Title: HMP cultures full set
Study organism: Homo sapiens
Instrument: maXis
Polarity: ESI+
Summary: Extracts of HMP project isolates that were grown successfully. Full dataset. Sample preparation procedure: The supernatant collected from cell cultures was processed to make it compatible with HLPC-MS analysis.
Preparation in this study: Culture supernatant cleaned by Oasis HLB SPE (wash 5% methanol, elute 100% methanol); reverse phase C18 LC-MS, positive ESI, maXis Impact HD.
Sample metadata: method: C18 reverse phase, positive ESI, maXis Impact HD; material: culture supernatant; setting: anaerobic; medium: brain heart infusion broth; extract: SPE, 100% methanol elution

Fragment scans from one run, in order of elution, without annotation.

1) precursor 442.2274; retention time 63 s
      m/e      Int.
 213.1262      1000
 416.2231       881
  86.0942       831
 442.2285       659
 398.6872       625
  86.0591       506
 417.2246       447
 230.1111       406
 214.1230       394
 143.0783       369
 326.1758       363
 440.2711       344
 169.1349       319
 171.0784       278
 300.1173       259
 197.1291       256
 327.1714       253
 228.1323       241
 120.0793       238
 153.0618       216
  84.0783       206
 303.1755       200
 350.1811       194
 350.6913       194
 231.0967       191
 209.1142       184
 332.1404       184
 187.1024       181

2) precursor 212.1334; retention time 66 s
      m/e      Int.
  84.0791      1000
  86.0949       772
 129.0978       422
 183.1474       366
 154.0756       261
 170.0428       261
 120.0537       178
  98.0465       172
 121.0821       172
 156.9738       172
 141.1012       161
 130.0824       150
 140.1391       150
 143.0268       133
 170.0996       133
 123.0444       128
 159.0979       128
 107.0456       122
 171.0901       122
 110.0687       117
 112.0863       117
 169.0805       117
 168.1364       106
 185.1661       106
 149.1088        94
 130.1065        89
 197.1265        78

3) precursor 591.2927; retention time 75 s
      m/e      Int.
 591.2926      1000
 332.1429       349
 110.0691       313
 223.1539       236
 251.1488       133
 178.1301       124
 517.7669       100
 129.1002        83
 474.2471        75
 333.1459        65
 582.2889        64
 361.2007        63
 425.7248        62
 157.0957        50
 148.0609        48
 518.2689        44
 235.0894        41
 240.1323        39
 474.7518        32
 424.7165        31
 425.2078        31
 582.7877        30
 239.1530        29
 185.0912        29
  86.0983        25
 101.0719        25
 138.0667        25
 334.1410        24

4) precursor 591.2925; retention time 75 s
      m/e      Int.
 591.2907      1000
 332.1431       374
 110.0703       275
 223.1544       257
 178.1319       119
 251.1479       106
 361.1964        82
 474.2510        79
 129.1012        76
 424.7197        64
 240.1304        63
 239.1531        59
 185.0907        55
 333.1416        55
 474.7470        53
 157.0956        52
 517.7625        51
 224.1586        49
 425.7255        47
 582.2910        47
 518.2681        44
 582.7938        44
 583.2940        37
  84.0785        36
 222.1208        36
  86.0967        35
 179.1356        35
 235.0878        35

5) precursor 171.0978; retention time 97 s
      m/e      Int.
 171.0992      1000
 150.0121       100
  82.0646        78
 118.9791        74
  75.0518        68
  97.0075        66
 102.9721        43
 126.9649        43
 131.9952        43

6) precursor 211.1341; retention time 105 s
      m/e      Int.
 183.1460      1000
  86.0948       402
 167.0935       346
 166.0828       318
 114.0939       271
 120.0876       271
 171.1061       271
 119.0674       262
 158.0954       262
 160.0572       262
  85.0768       234
  84.0791       224
 151.0332       224
 125.9852       206
 126.1255       206
 146.0590       196
 143.9950       178
 112.0793       168
 175.1175       168
 153.0257       150
  98.0555       112

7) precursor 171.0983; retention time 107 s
      m/e      Int.
 171.0986      1000
 148.0226       190
  84.0463       115
 114.0907        88
 143.9928        88
  84.9590        85
 118.9637        79
 150.0137        69
 160.0390        66
 130.0098        63
 129.9513        54
 120.9804        42

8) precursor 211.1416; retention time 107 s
      m/e      Int.
 211.1431      1000
 138.1279       121
 120.0878       103
 204.1328        94
 113.0844        91
 132.0847        71
 105.0657        68
 114.0887        62
  98.0589        59
 135.9490        56
 203.1147        53
 204.9802        44

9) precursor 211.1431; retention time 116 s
      m/e      Int.
 211.1411      1000
 183.1498       136
 131.0117        68
 162.0080        68
 198.0483        68
 143.9956        66
 154.0635        64
 191.0464        62
  87.0974        57
 131.0688        57
 177.0669        57
 120.0839        53
 126.0754        53
  91.0540        49
 167.0799        42
 192.0992        38

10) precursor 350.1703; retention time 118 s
      m/e      Int.
 185.0915      1000
 350.1663       634
 253.1165       492
  86.0975       258
 157.0963       249
 237.1250       159
 253.1467       141
 139.0559       120
 287.1000       120
 183.1103       111
 348.1918       111
 199.1058       105
 132.0660       102
 166.0876       102
 311.7081       102
 220.1091        99
 146.0628        96
 309.1386        96
 170.0597        93
 127.0857        87
 130.0697        87
 272.1323        87
 165.0582        84
 233.0959        81
 265.1216        81
 297.1536        81
 344.7397        81
 213.0607        78

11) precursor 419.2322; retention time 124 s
      m/e      Int.
 187.1055      1000
 244.1290       953
 127.0856       540
 155.0817       407
 197.1011       306
 214.1312       230
 241.1289       210
 180.0733       208
 312.1869       196
  86.0624       194
 120.0775       185
 419.2355       185
  86.0953       175
 143.0802       173
 384.1984       159
  84.0779       149
 148.0590       120
 226.1130       118
 211.1071       114
 356.2042       114
  87.0994       108
 199.1764       108
 159.0786       104
 369.2032       104
 410.2288       104
 406.2426        98
 183.1462        94
 374.7115        94

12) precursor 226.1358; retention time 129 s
      m/e      Int.
 181.0958      1000
 125.0697       272
 136.0742       254
 119.0475        99
 153.1002        75
 112.0852        67
 132.1005        61
  91.0532        57
 147.0431        57
  86.0941        54
 118.0629        44
  84.0804        43
 137.0787        41
 103.0520        36
 115.0848        22
 152.0769        21

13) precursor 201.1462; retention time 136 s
      m/e      Int.
  86.0948      1000
 175.1183       205
 112.0855       134
  87.0982       120
 201.1457       110
 185.1016        62
  98.0560        58
 136.1023        53
 113.0909        49
 140.0755        36
  85.0750        35
 182.1021        33
 199.0798        33
 130.0601        32
 132.1021        32
 183.1496        32
 176.1127        30
 194.1205        25

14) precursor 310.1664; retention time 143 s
      m/e      Int.
 244.1646      1000
 104.0514       788
  84.0797       233
 147.1124       209
 120.0797       179
 130.0844       143
 217.1340       142
 129.1004       138
 226.1547       105
 245.1476       100
 245.1640       100
 245.1288        97
 286.1648        67
  86.0948        58
 105.0537        43
 121.0824        32
 199.1149        30
 300.1706        28
 310.1675        26
 116.0708        25
 246.1690        21
  84.0434        21
 246.1269        20

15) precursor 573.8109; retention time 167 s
      m/e      Int.
 474.7428      1000
 475.2442       584
 171.1483       200
 475.7457       172
 199.1425        86
 245.1272        78
 217.1327        62
 426.2157        59
 342.1802        46
 344.1806        42
 116.0710        42
 227.0997        42
 473.2731        38
 120.0792        36
 508.2419        34
 480.2527        31
 197.1278        31
  86.0955        31
 476.2481        30
 426.7155        27
 455.2616        24
 427.2685        22
 199.1076        20
 425.7089        20

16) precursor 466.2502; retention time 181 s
      m/e      Int.
 136.0742      1000
 229.1528       262
 383.2281       258
 217.1327       140
 245.1278       131
 399.2002       104
 137.0758        98
 114.0936        78
 142.0862        71
 384.2321        65
  86.0960        48
  91.0531        46
 127.0851        45
 305.1542        38
 261.1199        37
 155.0808        37
 120.0788        36
 233.1298        36
 400.2079        34
 218.1379        29
 337.2207        29
 119.0480        27
 286.1752        25
 342.1855        23
 115.0926        22
 132.0950        20

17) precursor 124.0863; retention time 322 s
      m/e      Int.
 124.0850      1000
  99.9471       207
 108.0394        83
 115.0032        50

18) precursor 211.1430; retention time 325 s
      m/e      Int.
 211.1459      1000
 185.1303       172
  98.0626       167
 117.0359       162
  86.0921       157
 147.9463       157
 125.9841       146
 171.0439       136
 101.0245       121
 119.0872       121
 155.1550       121
  84.9536       111
 150.9576       106
 164.9878       106
 183.1467       106
 171.0842        81
 192.1094        81

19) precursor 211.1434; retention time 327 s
      m/e      Int.
 211.1411      1000
 138.1281       177
  98.0557       141
 152.9468       114
 183.0668       100
 154.0794        97
 177.0016        94
 179.0575        87
 146.0573        77
 136.0060        67
 171.1111        53

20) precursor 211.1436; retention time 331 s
      m/e      Int.
 211.1411      1000
 183.1476       240
 205.0379       116
 114.0970       109
 151.0670       105
 208.8144        98
  86.0981        91
 153.1280        87
 185.1633        76
 195.1180        73
 114.9611        62

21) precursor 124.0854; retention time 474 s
      m/e      Int.
 124.0848      1000
 106.0744       118
 107.0507        59
  95.0468        50
  83.0489        46
 105.0677        46

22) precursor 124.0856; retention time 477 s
      m/e      Int.
 124.0856      1000
  83.0595        63
 107.0605        24
 106.0817        23

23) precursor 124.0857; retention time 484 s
      m/e      Int.
 124.0863      1000
  83.0611        43

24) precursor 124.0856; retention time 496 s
      m/e      Int.
 124.0849      1000
  83.0566        17
 106.0710        14

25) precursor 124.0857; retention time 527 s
      m/e      Int.
 124.0857      1000
  96.0664        11
  83.0544        10
  85.0746        10

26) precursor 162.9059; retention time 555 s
      m/e      Int.
 162.9074      1000
  80.0495       600
 121.0749       545
  83.0598       527
 120.0798       509
 135.0675       509

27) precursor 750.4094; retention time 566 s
      m/e      Int.
 709.3819      1000
 711.3831       363
 710.3834       346
 712.3845       169
 693.3472       112
 219.0926        84
 695.3488        60
 750.4025        49
 271.0733        48
 301.0406        35
 147.1134        32
 471.1504        31
 694.3538        31
 677.3283        30
 317.0475        29
 473.1466        29
 175.1129        27
 181.0323        25
 331.1429        25
 631.4335        25
 713.3842        24
 315.0538        24
 489.1622        24
 655.3189        23
 505.2003        23
 237.1061        21
 653.3179        21

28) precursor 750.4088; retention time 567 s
      m/e      Int.
 709.3809      1000
 710.3843       426
 711.3856       251
 693.3459       188
 712.3825       167
 695.3361        88
 333.0667        55
 471.1417        55
 173.1283        39
 219.0905        39
 473.1575        35
 387.1935        35
 505.2045        34
 255.1087        31
 269.0512        31
 581.2209        31
 521.2231        30
 694.3462        30
 431.1159        29
 433.1154        29
 631.4215        27
 637.2568        27
 655.3214        27
 713.3706        27
 230.9865        27
 318.0498        27
 643.4924        27
 653.3165        27

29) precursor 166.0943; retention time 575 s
      m/e      Int.
 120.0798      1000
 124.0846       592
 149.0841       418
  83.0582       388
 143.9578       337
 109.0753       326
 123.0837       326
 148.0951       286
 139.1209       275

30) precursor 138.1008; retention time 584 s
      m/e      Int.
 138.1006      1000
 109.0765       248
 122.0719       114
  96.0790       109
 121.0783       109
 110.0698       104
  98.0729        84
 119.9373        74

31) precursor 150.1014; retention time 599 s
      m/e      Int.
 150.0990      1000
 109.0756       117
 137.1038       106
 110.0513        76
  96.0818        73
 111.0669        73
 110.0688        68
 107.0599        60
 121.0784        54
 107.0472        49
 133.0729        49
 110.0828        46
 122.0709        46

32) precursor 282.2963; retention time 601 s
      m/e      Int.
 282.2975      1000
 240.2868       629
 259.9090       238
 248.9140       153
 156.1425       144
 224.8868       144
 241.8949       144
 192.8857       139
 116.9864       134
 179.9769       134
 226.9161       129
 260.9250       129
  81.0580       119
 173.8783       119
 257.9199       114
 161.1114       104
 186.0911       104
 199.8834       104
 258.9872       104
 267.1591       104
 223.2558        94
 279.9185        94
 236.8896        89
 258.8962        89
 259.8817        89
 208.8929        84
 246.9558        84
 228.8695        79
